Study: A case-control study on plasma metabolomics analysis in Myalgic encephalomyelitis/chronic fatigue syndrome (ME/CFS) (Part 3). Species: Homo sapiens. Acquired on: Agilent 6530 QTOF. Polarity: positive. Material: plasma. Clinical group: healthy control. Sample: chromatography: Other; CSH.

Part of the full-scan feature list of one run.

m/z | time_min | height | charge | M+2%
151.094 | 0.07 | 4.9e3 | - | -
276.197 | 0.09 | 4.4e3 | - | -
226.212 | 0.11 | 3.0e3 | - | -
302.144 | 0.11 | 2.8e3 | - | -
246.241 | 0.12 | 2.4e3 | - | -
224.129 | 0.14 | 2.5e3 | - | -
546.917 | 0.15 | 2.7e3 | - | -
549.924 | 0.16 | 3.0e3 | - | -
196.134 | 0.17 | 2.2e3 | - | -
135.083 | 0.19 | 4.1e3 | - | -
549.928 | 0.19 | 3.1e3 | - | -
222.113 | 0.19 | 3.1e3 | - | -
565.941 | 0.20 | 2.3e3 | - | -
253.232 | 0.21 | 2.7e3 | - | -
146.073 | 0.22 | 2.1e3 | - | -
222.120 | 0.25 | 2.6e3 | - | -
173.076 | 0.25 | 2.5e3 | - | -
217.107 | 0.25 | 2.5e3 | - | -
167.015 | 0.26 | 2.7e3 | - | -
226.210 | 0.27 | 3.3e3 | - | -
125.086 | 0.27 | 6.7e3 | - | -
276.198 | 0.27 | 3.4e3 | - | -
241.220 | 0.27 | 3.3e3 | - | -
301.291 | 0.27 | 2.4e3 | - | -
168.115 | 0.29 | 3.9e3 | - | -
162.117 | 0.29 | 3.4e3 | - | -
301.288 | 0.29 | 2.6e3 | - | -
196.130 | 0.29 | 2.5e3 | - | -
152.048 | 0.31 | 3.1e3 | - | -
140.079 | 0.31 | 3.0e3 | - | -
205.190 | 0.31 | 2.1e3 | - | -
299.259 | 0.32 | 2.3e3 | - | -
135.081 | 0.32 | 3.5e3 | - | -
218.123 | 0.32 | 2.9e3 | - | -
189.058 | 0.32 | 2.9e3 | - | -
272.262 | 0.33 | 5.2e3 | - | -
383.328 | 0.33 | 2.7e3 | - | -
144.175 | 0.35 | 2.8e3 | - | -
308.206 | 0.37 | 2.4e3 | - | -
159.028 | 0.38 | 2.4e3 | - | -
